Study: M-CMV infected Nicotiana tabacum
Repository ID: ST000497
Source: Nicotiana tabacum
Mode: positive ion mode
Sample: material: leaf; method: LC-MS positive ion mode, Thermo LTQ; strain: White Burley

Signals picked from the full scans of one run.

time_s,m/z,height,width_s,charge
270,626.5,1.5e4,2,-
270,315.4,1.3e4,4,-
270,603.6,1.2e4,3,-
270,258.2,1.2e4,9,-
270,466.5,1.1e4,4,-
270,321.3,1.1e4,3,-
270,361.3,1.8e4,4,-
270,323.2,1.5e4,2,-
270,314.3,1.3e4,3,-
271,363.4,5.9e4,2,1
271,305.3,5.5e4,2,1
271,291.2,1.9e4,4,-
271,546.5,1.2e4,3,-
271,340.3,1.2e4,4,-
271,325.3,3.5e4,2,-
272,376.3,1.2e4,6,-
272,399.4,4.6e4,2,-
272,523.4,3.2e4,3,-
272,524.4,2.9e4,3,1
272,393.4,1.4e4,2,-
273,97.8,5.2e4,145,-
273,212.1,3.2e4,2,-
273,86.3,3.1e4,10,-
273,522.4,1.7e4,4,-
273,545.5,1.1e4,4,-
273,425.3,4.4e4,3,1
273,230.2,4.0e4,2,-
273,252.2,1.9e4,2,-
273,402.3,1.6e4,2,-
273,699.5,1.6e4,2,1
273,574.4,1.4e4,3,-
273,409.5,1.1e4,2,-
273,420.3,3.5e4,2,1
274,379.3,2.3e4,3,-
274,823.5,1.3e4,3,-
274,824.5,1.1e4,3,-
274,927.0,5.1e4,2,-
274,926.2,4.5e4,1,-
274,332.3,1.1e4,11,-
275,278.5,4.6e4,4,-
275,214.2,2.3e4,3,-
275,312.3,2.0e4,2,-
275,311.3,1.3e4,2,-
276,253.2,2.5e4,2,-
276,255.3,1.6e4,2,-
276,827.5,1.6e4,2,-
276,272.2,1.6e4,3,-
276,904.1,1.3e4,4,-
277,254.2,1.8e4,4,-
277,586.3,1.6e4,2,-
277,92.3,1.3e4,2,-
277,805.0,5.1e4,2,-
277,268.2,2.6e4,4,-
277,434.9,4.9e4,2,1
277,440.1,3.8e4,2,-
277,230.3,3.0e4,2,-
277,134.1,2.8e4,3,-
277,299.1,2.7e4,2,-
277,441.1,2.5e4,2,-
277,438.3,2.2e4,3,-
277,432.4,1.9e4,2,-
277,240.2,1.3e4,6,-
277,508.8,1.3e4,2,-
277,282.1,1.3e4,3,-
278,753.6,1.3e4,2,-
278,967.1,2.7e4,2,1
278,386.3,1.2e4,3,-
279,473.4,4.8e4,2,1
279,395.4,4.7e4,2,1
279,394.4,3.3e4,2,-
279,373.3,3.1e4,2,-
279,372.2,2.8e4,4,-
279,371.2,2.7e4,4,-
279,326.2,2.7e4,2,-
279,393.4,2.3e4,2,-
279,777.3,1.9e4,2,-
279,220.2,1.8e4,6,-
279,387.4,1.7e4,3,-
279,563.3,1.1e4,3,1
279,327.3,2.9e4,2,-
279,302.2,2.9e4,2,-
279,325.3,2.0e4,3,-
279,285.1,1.9e4,3,-
279,307.4,1.9e4,3,-
279,218.1,1.7e4,4,-
279,286.3,1.6e4,2,-
279,328.3,1.6e4,2,-
279,501.5,1.5e4,4,-
279,697.4,1.2e4,4,-
279,376.3,1.1e4,8,-
280,507.5,6.2e4,2,1
280,256.2,2.4e4,3,-
280,194.1,1.9e4,8,-
280,261.2,1.7e4,3,-
280,130.1,1.6e4,9,-
280,880.7,1.4e4,4,-
280,541.6,1.1e4,3,-
280,359.3,1.7e4,5,-
280,669.8,1.2e4,1,-
280,269.3,6.3e4,3,-
